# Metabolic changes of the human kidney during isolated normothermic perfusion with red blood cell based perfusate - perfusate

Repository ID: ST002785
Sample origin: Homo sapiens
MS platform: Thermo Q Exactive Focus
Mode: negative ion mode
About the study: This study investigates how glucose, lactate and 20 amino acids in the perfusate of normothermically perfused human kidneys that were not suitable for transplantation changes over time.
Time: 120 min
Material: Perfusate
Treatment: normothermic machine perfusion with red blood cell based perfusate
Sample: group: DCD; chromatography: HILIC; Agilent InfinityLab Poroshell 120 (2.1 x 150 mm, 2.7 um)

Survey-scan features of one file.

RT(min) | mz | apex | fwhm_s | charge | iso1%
2.08 | 257.820 | 4.0e4 | 4 | - | -
2.08 | 575.467 | 3.6e4 | 5 | - | -
2.08 | 447.348 | 3.3e4 | 6 | - | -
2.08 | 259.820 | 3.3e4 | 4 | - | -
2.08 | 445.332 | 3.2e4 | 15 | - | -
2.08 | 333.131 | 2.9e4 | 17 | - | -
2.08 | 178.815 | 4.7e4 | 7 | - | -
2.08 | 212.839 | 3.5e4 | 19 | - | -
2.08 | 115.004 | 3.4e4 | 5 | - | -
2.09 | 416.156 | 2.8e5 | 18 | - | -
2.09 | 235.120 | 5.8e4 | 13 | - | -
2.09 | 191.107 | 4.3e4 | 8 | - | -
2.09 | 261.822 | 4.2e4 | 5 | - | -
2.09 | 258.821 | 3.2e4 | 5 | - | -
2.10 | 595.493 | 1.2e5 | 7 | 1 | 41
2.10 | 169.834 | 1.1e5 | 13 | - | -
2.10 | 435.084 | 9.9e4 | 8 | - | -
2.10 | 171.831 | 6.0e4 | 14 | - | -
2.10 | 125.900 | 4.3e4 | 7 | - | -
2.10 | 176.817 | 3.2e4 | 5 | - | -
2.10 | 164.035 | 3.1e4 | 7 | - | -
2.10 | 255.822 | 3.0e4 | 5 | - | -
2.10 | 155.874 | 2.9e4 | 10 | - | -
2.11 | 228.803 | 5.3e4 | 10 | - | -
2.11 | 233.799 | 4.6e4 | 10 | - | -
2.11 | 232.801 | 4.4e4 | 4 | - | -
2.11 | 577.483 | 3.0e4 | 6 | - | -
2.11 | 230.801 | 6.8e4 | 12 | - | -
2.11 | 236.799 | 6.4e4 | 11 | - | -
2.11 | 231.802 | 6.3e4 | 11 | - | -
2.11 | 234.802 | 5.3e4 | 13 | - | -
2.11 | 594.481 | 3.8e4 | 5 | - | -
2.11 | 228.963 | 3.6e4 | 13 | - | -
2.11 | 226.965 | 3.3e4 | 13 | - | -
2.11 | 266.803 | 3.2e4 | 14 | - | -
2.12 | 221.082 | 7.2e4 | 7 | - | -
2.12 | 140.872 | 3.8e4 | 10 | - | -
2.12 | 188.951 | 3.2e4 | 6 | - | -
2.13 | 138.875 | 6.8e4 | 11 | - | -
2.13 | 136.877 | 6.5e4 | 11 | - | -
2.13 | 244.138 | 4.5e4 | 5 | - | -
2.13 | 125.900 | 4.0e4 | 8 | - | -
2.14 | 127.040 | 4.0e4 | 54 | - | -
2.15 | 593.478 | 7.1e4 | 9 | - | -
2.15 | 165.092 | 4.5e4 | 12 | - | -
2.15 | 238.801 | 3.0e4 | 14 | - | -
2.15 | 101.061 | 2.1e5 | 15 | - | -
2.15 | 196.903 | 7.7e4 | 30 | - | -
2.15 | 270.798 | 3.9e4 | 16 | - | -
2.15 | 539.431 | 3.8e4 | 7 | - | -
2.15 | 201.113 | 3.1e4 | 15 | - | -
2.15 | 163.076 | 3.0e4 | 37 | - | -
2.18 | 192.911 | 9.6e4 | 35 | - | -
2.18 | 113.097 | 3.6e4 | 22 | - | -
2.20 | 136.863 | 1.6e5 | 76 | - | -
2.20 | 242.176 | 4.4e4 | 42 | - | -
2.20 | 173.118 | 4.3e4 | 45 | - | -
2.20 | 162.934 | 3.6e4 | 6 | - | -
2.20 | 315.893 | 3.0e4 | 15 | - | -
2.20 | 182.861 | 8.6e4 | 99 | - | -
2.20 | 221.118 | 3.4e4 | 12 | - | -
2.22 | 201.983 | 3.2e4 | 26 | - | -
2.23 | 204.942 | 4.0e4 | 31 | - | -
2.24 | 176.859 | 9.4e4 | 101 | - | -
2.24 | 427.189 | 5.6e4 | 11 | - | -
2.24 | 239.092 | 4.1e4 | 22 | - | -
2.24 | 196.854 | 3.0e4 | 38 | - | -
2.25 | 179.856 | 3.8e4 | 73 | - | -
2.25 | 162.934 | 3.6e4 | 28 | - | -
2.27 | 187.134 | 1.1e5 | 18 | - | -
2.27 | 125.900 | 3.3e4 | 8 | - | -
2.27 | 453.085 | 3.1e4 | 18 | - | -
2.28 | 183.934 | 3.4e4 | 21 | - | -
2.29 | 136.028 | 3.7e4 | 8 | - | -
2.31 | 453.176 | 1.2e5 | 13 | 1 | 27
2.33 | 204.976 | 5.6e4 | 12 | - | -
2.46 | 180.859 | 2.1e5 | 101 | - | -
2.47 | 272.883 | 2.9e4 | 57 | - | -
2.48 | 182.856 | 7.1e4 | 97 | - | -
2.50 | 74.033 | 3.1e4 | 129 | - | -
2.55 | 187.002 | 1.8e5 | 20 | - | -
2.55 | 181.857 | 3.3e4 | 97 | - | -
2.57 | 174.861 | 1.4e5 | 100 | - | -
2.59 | 189.000 | 6.0e4 | 16 | - | -
2.59 | 202.051 | 3.8e4 | 17 | - | -
2.63 | 177.127 | 1.5e5 | 43 | 1 | 13
2.64 | 393.140 | 3.0e4 | 12 | - | -
2.66 | 136.898 | 4.4e4 | 3 | - | -
2.66 | 392.137 | 1.5e5 | 21 | - | -
2.68 | 188.075 | 5.2e4 | 19 | - | -
2.72 | 195.079 | 1.9e5 | 38 | - | -
2.72 | 197.076 | 6.2e4 | 39 | - | -
2.80 | 184.858 | 3.1e4 | 101 | - | -
2.81 | 177.860 | 1.4e5 | 101 | - | -
2.87 | 180.855 | 4.7e4 | 75 | - | -
2.88 | 178.859 | 1.4e5 | 98 | - | -
2.90 | 267.073 | 8.0e4 | 24 | - | -
2.91 | 124.991 | 2.5e5 | 39 | - | -
2.91 | 397.113 | 3.4e4 | 22 | - | -
2.92 | 151.061 | 9.2e4 | 27 | - | -
